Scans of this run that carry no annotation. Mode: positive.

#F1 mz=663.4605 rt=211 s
341.1977 10
342.2008 3
343.2136 100
344.2171 25
345.2245 7
346.2352 1
359.2070 1
361.2241 5
362.2293 2
622.0303 2

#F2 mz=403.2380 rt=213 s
105.0380 4
107.0538 7
119.0554 5
133.0730 7
341.1990 23
342.2026 4
343.2126 33
344.2158 7
401.2216 50
403.2375 100

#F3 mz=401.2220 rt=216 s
107.0530 6
119.0544 6
133.0728 7
145.0737 6
147.0906 8
341.1981 50
342.2016 9
343.2139 100
344.2160 11
401.2224 98

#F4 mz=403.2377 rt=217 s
133.0750 2
147.0895 3
341.1972 22
342.2013 5
343.2126 40
344.2159 6
359.1792 4
377.1897 2
401.2213 48
403.2380 100

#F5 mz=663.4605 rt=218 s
341.1974 13
342.2012 4
343.2134 100
344.2173 25
345.2274 9
346.2325 1

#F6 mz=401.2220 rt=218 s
121.0709 2
133.0732 2
147.0901 2
159.0913 2
341.1979 48
342.2011 8
343.2137 22
344.2157 3
399.2038 2
401.2219 100

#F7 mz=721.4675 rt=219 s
341.1982 8
342.2015 2
343.2137 53
344.2166 12
345.2228 2
401.2219 100
402.2262 29
403.2372 21
404.2399 4
405.1840 2

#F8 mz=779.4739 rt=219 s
341.1984 6
342.2021 1
343.2144 2
399.2065 3
401.2218 100
402.2256 25
403.2363 19
404.2405 4

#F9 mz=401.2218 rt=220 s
119.0543 1
133.0718 2
147.0900 2
341.1974 46
342.2015 7
343.2137 13
344.2155 2
385.2279 1
399.2071 3
401.2216 100

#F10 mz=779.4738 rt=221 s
341.1993 5
342.2001 1
343.2126 2
399.2047 3
401.2220 100
402.2259 24
403.2368 22
404.2399 4
405.2454 1

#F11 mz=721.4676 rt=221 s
341.1977 12
342.2019 2
343.2139 28
344.2173 7
345.2264 4
401.2227 100
402.2261 29
403.2369 22
404.2408 4
405.1880 2

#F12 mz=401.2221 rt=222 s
119.0542 2
121.0705 3
133.0732 4
147.0897 3
341.1975 47
342.2015 9
343.2130 23
344.2176 3
399.2072 2
401.2216 100

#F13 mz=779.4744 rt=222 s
341.1986 8
343.2144 3
399.2070 3
401.2221 100
402.2269 24
403.2372 42
404.2406 8
405.1858 2
405.2478 2
461.2470 3

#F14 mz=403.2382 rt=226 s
119.0550 5
147.0894 5
341.1967 27
342.2010 7
343.2134 76
344.2178 13
345.2271 4
359.1786 4
401.2229 44
403.2383 100

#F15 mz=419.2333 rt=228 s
315.2176 3
316.2247 1
357.1920 1
359.2094 33
360.2128 6
361.2244 2
377.2198 1
417.2173 2
419.2330 100

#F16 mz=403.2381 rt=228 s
105.0368 3
159.0907 3
341.1975 16
342.2018 5
343.2140 42
344.2176 5
359.1799 5
385.2287 8
401.2223 36
403.2389 100

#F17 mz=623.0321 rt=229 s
393.9630 17
413.9701 11
415.9658 9
455.9819 14
475.9890 16
477.9844 32
540.0042 88
541.0057 9
558.0152 28
623.0319 100

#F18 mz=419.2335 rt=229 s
133.0721 1
315.2167 3
316.2208 1
357.1936 1
359.2098 36
360.2123 7
361.2189 2
377.2198 1
417.2185 1
419.2330 100

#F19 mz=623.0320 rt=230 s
393.9626 15
413.9697 11
415.9659 11
455.9823 14
475.9882 18
477.9845 34
540.0038 80
541.0072 8
558.0144 28
623.0320 100

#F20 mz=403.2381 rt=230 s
105.0371 6
119.0540 6
147.0909 8
341.1971 41
342.2020 10
343.2140 51
344.2161 12
345.2245 6
401.2207 80
403.2378 100

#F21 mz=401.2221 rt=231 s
105.0373 3
107.0537 4
133.0720 4
145.0744 2
147.0899 4
341.1972 53
342.2017 11
343.2123 21
344.2163 3
401.2220 100

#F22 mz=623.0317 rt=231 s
393.9628 15
413.9700 10
415.9646 9
455.9819 13
475.9893 14
477.9850 31
540.0035 80
541.0052 9
558.0150 25
623.0319 100

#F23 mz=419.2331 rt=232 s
107.0531 10
119.0560 8
131.0559 8
145.0734 12
157.0749 11
159.0904 11
357.1944 8
359.2089 31
417.2155 22
419.2331 100

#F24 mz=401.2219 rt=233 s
105.0375 2
107.0529 1
119.0559 2
133.0725 1
145.0737 2
147.0898 2
341.1976 100
342.2010 19
343.2111 9
401.2220 54

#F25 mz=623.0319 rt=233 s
393.9626 17
413.9690 10
415.9673 10
455.9817 15
475.9887 18
477.9846 29
540.0037 80
541.0070 10
558.0154 29
623.0321 100

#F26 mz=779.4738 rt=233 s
341.1982 17
342.2005 4
343.2137 3
399.2060 4
401.2222 100
402.2261 25
403.2369 19
404.2400 3
461.2458 1
463.1944 1

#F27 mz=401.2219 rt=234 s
107.0546 2
119.0550 3
133.0735 2
147.0903 4
341.1982 100
342.2006 17
343.2133 18
344.2162 3
399.2072 3
401.2223 54

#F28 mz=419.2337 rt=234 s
119.0557 2
133.0721 1
341.1987 3
357.1940 2
359.2100 32
360.2129 6
361.2239 2
401.2228 3
417.2184 3
419.2338 100

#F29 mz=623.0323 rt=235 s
331.9429 9
393.9627 16
413.9699 10
415.9654 10
455.9818 15
475.9893 17
477.9844 30
540.0039 81
558.0159 27
623.0318 100

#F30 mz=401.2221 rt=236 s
107.0538 7
119.0550 11
145.0752 10
147.0894 7
159.0905 7
341.1979 99
342.2009 19
343.2132 50
344.2160 7
401.2223 100

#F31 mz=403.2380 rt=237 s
93.0352 3
107.0539 3
145.0741 3
147.0901 4
341.1975 20
342.2003 6
343.2140 40
344.2179 8
401.2230 25
403.2375 100

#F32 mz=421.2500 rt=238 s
105.0381 5
133.0724 7
145.0737 8
159.0925 6
359.2095 18
360.2157 5
361.2241 36
362.2308 8
419.2339 48
421.2484 100

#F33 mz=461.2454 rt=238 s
343.2115 13
345.2299 38
359.1780 23
399.2101 17
401.2220 95
402.2271 25
403.2368 50
405.2531 91
459.2299 30
461.2449 100

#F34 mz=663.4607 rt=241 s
121.0709 1
339.1842 1
341.1969 15
342.2008 5
343.2135 100
344.2173 24
345.2277 19
346.2324 3
359.2099 2
661.4438 3

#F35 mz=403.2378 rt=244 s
107.0544 2
159.0908 2
341.1975 9
342.1997 2
343.2140 29
344.2174 5
345.2272 4
359.1811 2
401.2223 32
403.2378 100

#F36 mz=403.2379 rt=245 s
105.0379 4
119.0546 4
121.0712 4
147.0908 4
341.1982 20
343.2141 34
344.2160 6
345.2299 8
401.2216 65
403.2372 100

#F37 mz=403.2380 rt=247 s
107.0528 5
145.0741 5
159.0913 4
341.1980 21
342.1996 5
343.2134 36
344.2149 7
345.2284 8
401.2219 62
403.2377 100

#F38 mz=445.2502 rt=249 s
119.0555 8
145.0742 8
325.2014 100
326.2058 27
383.2101 50
384.2144 14
385.2268 60
386.2301 13
443.2336 14
445.2463 20

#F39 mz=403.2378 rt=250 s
107.0539 6
119.0553 5
145.0737 5
341.1981 21
342.2023 7
343.2145 53
344.2166 8
345.2268 5
401.2220 63
403.2386 100

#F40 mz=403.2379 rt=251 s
107.0534 7
119.0551 7
133.0725 7
147.0900 10
341.1979 34
342.2010 7
343.2128 63
344.2166 13
401.2218 89
403.2379 100

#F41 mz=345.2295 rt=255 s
105.0374 4
107.0526 3
119.0555 3
133.0717 4
145.0737 4
157.0749 4
159.0920 5
173.1086 3
343.2132 100
345.2290 42

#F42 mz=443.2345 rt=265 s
119.0555 13
133.0718 16
145.0735 14
325.2011 19
340.2044 17
383.2101 100
384.2141 24
385.2252 65
386.2310 14
443.2358 81

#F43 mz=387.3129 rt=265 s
70.0269 24
115.0556 100
116.0400 50
133.0696 14
325.2022 16
327.2180 37
328.2211 10
351.2897 11
352.2764 11
385.2265 19

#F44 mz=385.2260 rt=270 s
105.0365 11
107.0535 14
121.0705 9
133.0737 9
145.0738 11
325.2028 100
326.2056 19
327.2184 9
383.2114 12
385.2256 41

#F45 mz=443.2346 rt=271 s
107.0536 4
119.0543 5
133.0740 5
145.0743 5
325.2013 5
383.2103 100
384.2149 22
385.2257 22
401.2201 12
443.2350 22

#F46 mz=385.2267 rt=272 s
95.0521 32
119.0544 43
133.0726 34
145.0730 40
147.0909 28
157.0751 27
325.2011 95
327.2169 49
383.2103 28
385.2263 100

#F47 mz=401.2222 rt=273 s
119.0549 11
133.0725 7
147.0901 9
157.0752 8
159.0911 8
341.1959 29
343.2130 83
344.2148 9
399.2063 22
401.2217 100

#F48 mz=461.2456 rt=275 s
341.1981 13
342.2009 3
357.2295 4
358.2331 1
399.2056 1
401.2219 52
402.2251 15
403.2314 4
459.2308 1
461.2457 100

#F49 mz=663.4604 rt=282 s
332.2079 3
340.2053 7
340.7077 3
341.1993 27
341.7127 1
342.2021 7
343.2137 100
344.2171 22
345.2284 15
346.2324 3

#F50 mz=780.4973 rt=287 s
147.0903 3
303.2181 3
400.2289 9
400.7302 4
401.2226 11
403.2383 100
404.2415 18
419.2044 4
479.2274 40
480.2311 11

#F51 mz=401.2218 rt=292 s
145.0733 3
147.0897 2
263.1428 3
339.1809 4
341.1981 57
342.2017 11
343.2139 8
385.2245 3
399.2041 6
401.2220 100

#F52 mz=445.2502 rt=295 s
119.0552 5
133.0730 5
147.0902 5
325.2015 11
383.2098 15
385.2262 100
386.2297 22
387.2385 9
443.2340 9
445.2503 71

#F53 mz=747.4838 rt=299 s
325.2018 16
326.2056 4
327.2156 2
383.2107 1
385.2263 100
386.2302 27
387.2406 15
388.2445 2

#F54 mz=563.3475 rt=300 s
107.0537 16
121.0714 18
133.0725 18
147.0900 16
149.1057 16
401.1923 80
402.1942 23
419.2034 25
461.2155 100
462.2184 29

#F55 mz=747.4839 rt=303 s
147.0904 1
325.2026 10
326.2057 2
327.2159 1
383.2101 1
385.2266 100
386.2301 26
387.2404 15
388.2441 3

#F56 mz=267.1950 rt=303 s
105.0372 68
145.0743 90
157.0757 100
159.0909 88
169.0771 67
171.0926 80
183.0936 69
197.1105 83
211.1277 77
267.1950 95

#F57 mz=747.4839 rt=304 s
325.2020 54
326.2053 13
327.2170 12
328.2224 2
383.2096 7
385.2265 100
386.2301 25
387.2418 48
388.2464 9
445.2505 2

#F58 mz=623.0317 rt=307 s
393.9631 16
413.9700 11
415.9661 13
455.9820 15
475.9899 18
477.9860 32
540.0039 86
541.0075 9
558.0157 28
623.0319 100

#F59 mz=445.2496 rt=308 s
133.0726 3
323.1855 6
325.2014 10
383.2100 17
384.2145 4
385.2263 83
386.2295 20
387.2350 3
443.2340 16
445.2500 100

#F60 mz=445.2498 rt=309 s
147.0896 6
323.1862 23
324.1898 5
325.2022 12
383.2105 53
384.2143 11
385.2261 90
386.2299 22
443.2340 28
445.2500 100

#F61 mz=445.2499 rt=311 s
133.0725 9
323.1848 11
325.2028 38
326.2064 9
383.2100 48
384.2137 11
385.2258 100
386.2300 26
443.2353 45
445.2497 60

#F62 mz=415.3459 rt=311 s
70.0266 17
115.0556 100
116.0399 52
133.0705 12
158.0558 9
379.3251 11
380.3125 10
397.3363 8
398.3217 9
399.3177 10

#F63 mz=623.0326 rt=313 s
393.9615 14
413.9701 10
415.9666 9
455.9819 15
475.9883 16
477.9842 29
540.0040 76
541.0065 9
558.0153 25
623.0319 100

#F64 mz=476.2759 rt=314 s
218.1317 22
343.1842 29
352.2506 59
353.2537 20
361.1959 27
412.2737 31
413.2764 13
416.2524 100
417.2546 23
476.2757 53

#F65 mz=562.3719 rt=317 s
86.0617 3
104.0747 80
132.0737 30
147.0894 3
178.0841 6
359.1815 4
401.1898 4
419.2031 2
461.2167 5
562.3713 100

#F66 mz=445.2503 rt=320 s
133.0728 4
325.2011 6
327.2171 5
383.2098 12
385.2265 100
386.2301 25
387.2417 78
388.2457 13
443.2343 12
445.2482 9

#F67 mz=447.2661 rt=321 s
327.2178 2
385.2260 7
386.2285 2
387.1793 1
387.2422 36
388.2459 11
389.2473 1
401.1930 1
445.2493 2
447.2659 100

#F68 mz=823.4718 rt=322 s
341.1693 3
359.1795 6
401.1926 100
402.1959 26
403.1997 5
419.2036 21
420.2069 4
461.2158 28
462.2205 8
463.2255 3

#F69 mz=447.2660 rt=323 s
107.0541 2
325.2015 5
359.1784 3
385.2257 30
386.2313 6
387.2422 36
388.2465 10
401.1938 3
445.2502 23
447.2658 100

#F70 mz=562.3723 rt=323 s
86.0608 1
104.0746 58
105.0775 3
132.0733 19
133.0757 1
401.1918 2
419.2038 1
434.2331 1
461.2140 2
562.3724 100

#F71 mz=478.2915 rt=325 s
218.1323 13
352.2517 22
354.2667 77
355.2706 19
403.2441 22
404.2492 16
416.2512 30
417.2554 11
476.2756 16
478.2912 100

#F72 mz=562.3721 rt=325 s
104.0744 68
105.0767 5
132.0743 15
133.0755 4
248.1212 6
366.1685 8
401.1882 4
419.2045 4
434.2362 11
562.3723 100

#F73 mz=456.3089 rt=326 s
81.0340 11
123.0874 16
151.0491 12
168.0444 23
196.1477 28
208.1488 23
264.2153 17
276.2154 10
332.2837 100
333.2878 25

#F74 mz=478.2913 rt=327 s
181.0829 34
190.0897 50
343.1827 34
352.2510 54
354.2667 88
361.1954 34
416.2517 86
418.2661 71
476.2742 37
478.2904 100

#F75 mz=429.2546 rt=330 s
109.0698 6
159.0920 7
309.2057 58
310.2084 13
367.2133 16
369.2301 100
370.2328 20
385.2253 9
427.2381 13
429.2540 49

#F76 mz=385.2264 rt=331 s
105.0382 5
107.0531 6
119.0554 6
133.0723 6
145.0745 6
147.0900 5
325.2018 90
326.2052 14
383.2120 7
385.2260 100

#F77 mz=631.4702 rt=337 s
315.2040 2
324.2092 9
324.7113 4
325.2042 5
327.2180 100
328.2214 21
329.2291 4
345.2285 1
361.1963 1
631.4704 21

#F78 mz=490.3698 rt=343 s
104.0745 68
132.0732 24
239.2197 10
313.2615 26
340.2240 11
367.2114 9
427.2380 19
429.2502 7
432.2485 24
490.3695 100

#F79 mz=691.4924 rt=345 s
325.2018 5
327.2177 68
328.2212 16
329.2327 6
385.2263 21
386.2306 6
387.2421 100
388.2456 23
389.1917 9
389.2486 4

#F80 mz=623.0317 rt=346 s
393.9627 17
413.9691 10
415.9655 10
455.9821 15
475.9890 17
477.9850 31
540.0031 77
541.0080 10
558.0145 24
623.0316 100

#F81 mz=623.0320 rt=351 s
331.9421 9
393.9629 15
413.9701 10
415.9651 10
455.9817 13
475.9902 13
477.9843 27
540.0038 79
558.0157 23
623.0317 100

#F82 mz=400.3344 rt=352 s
84.9928 100
85.9967 6
95.0509 7
131.0572 7
144.0743 12
159.0901 6
239.2193 7
341.2556 14
398.2610 14
400.3341 75

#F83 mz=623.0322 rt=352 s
331.9423 9
393.9626 14
413.9704 11
415.9651 9
455.9819 13
475.9897 15
477.9842 28
540.0038 78
558.0157 26
623.0320 100

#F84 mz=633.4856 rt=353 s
325.2030 2
327.2180 34
328.2214 8
329.2339 100
330.2372 17
331.2404 2
343.1844 4
345.1999 3
347.2450 2
361.1958 2

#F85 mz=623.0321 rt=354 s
393.9621 20
413.9697 9
415.9650 11
455.9822 17
475.9890 20
477.9853 34
540.0039 84
541.0079 9
558.0158 28
623.0323 100

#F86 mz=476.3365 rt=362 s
181.0830 13
190.0894 42
199.0962 16
324.2091 100
324.7108 67
343.1842 32
361.1951 58
362.1993 15
379.2064 15
434.2339 18

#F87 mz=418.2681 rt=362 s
136.0453 3
150.0625 9
198.0346 2
218.1321 26
219.1379 6
286.2000 4
354.2665 46
355.2701 11
403.2442 5
418.2679 100

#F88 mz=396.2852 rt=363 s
81.0339 9
95.0515 11
108.0158 49
123.0870 19
196.1473 19
208.1493 25
264.2158 19
276.2174 10
332.2840 100
333.2860 20

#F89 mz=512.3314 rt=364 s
88.0038 48
98.9511 100
106.0177 33
154.9845 81
172.9971 52
210.0330 41
306.3021 32
327.3154 33
425.2971 40
478.3247 28

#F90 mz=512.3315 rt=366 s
98.9507 100
106.0176 28
154.9844 81
172.9965 60
306.3030 89
324.3141 76
327.3131 30
404.2860 28
425.2955 29
478.3236 52

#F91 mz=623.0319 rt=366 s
393.9622 17
413.9682 9
415.9641 10
455.9807 14
475.9886 15
477.9848 30
540.0034 78
541.0066 8
558.0151 25
623.0314 100

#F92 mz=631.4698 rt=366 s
325.2011 12
326.2032 2
327.2179 100
328.2215 25
329.2278 5
345.2298 1
405.2728 1
544.3217 1

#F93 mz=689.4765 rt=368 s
325.2022 5
327.2177 31
328.2214 7
329.2280 1
383.2119 2
385.2263 100
386.2301 25
387.2344 4
403.2363 2

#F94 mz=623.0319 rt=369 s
331.9413 10
393.9633 17
413.9687 9
415.9660 10
455.9820 13
475.9901 16
477.9846 29
540.0038 80
558.0146 26
623.0316 100

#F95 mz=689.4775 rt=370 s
325.2016 12
327.2163 31
328.2217 8
341.1998 3
359.2451 4
383.2111 7
385.2268 100
386.2291 25
387.2383 7
389.1906 3

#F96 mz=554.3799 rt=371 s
104.0744 55
124.9707 21
181.0030 19
184.0505 28
224.0866 34
240.0819 55
258.0938 100
259.0982 11
520.3725 50
521.3752 12

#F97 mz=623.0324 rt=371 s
393.9629 18
413.9697 10
415.9653 11
455.9832 17
475.9889 18
477.9849 32
540.0037 86
541.0063 10
558.0139 29
623.0317 100

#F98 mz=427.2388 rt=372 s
93.0353 2
95.0516 1
105.0374 2
133.0737 2
145.0739 2
159.0920 2
367.2148 56
368.2180 12
369.2231 2
427.2387 100

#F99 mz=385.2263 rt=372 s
93.0360 3
105.0376 2
107.0534 3
119.0550 2
147.0913 5
159.0931 2
325.2019 41
326.2044 7
327.2133 3
385.2259 100

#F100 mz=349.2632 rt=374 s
107.0528 14
119.0548 12
123.0502 100
135.0520 13
147.0903 12
179.1199 59
293.1971 78
294.1997 16
347.2678 18
349.2629 73

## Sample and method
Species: Sarcophyton glaucum
MS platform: maXis
Genotype: clade D
Material: soft coral tissue, dried
Extract: dichloromethane-methanol (1:1)
Latitude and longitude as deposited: 7.34 N, 134.43 E
Method: C18 reverse phase, ESI positive, maXis
Dataset: Sarcophyton coral samples from Palau
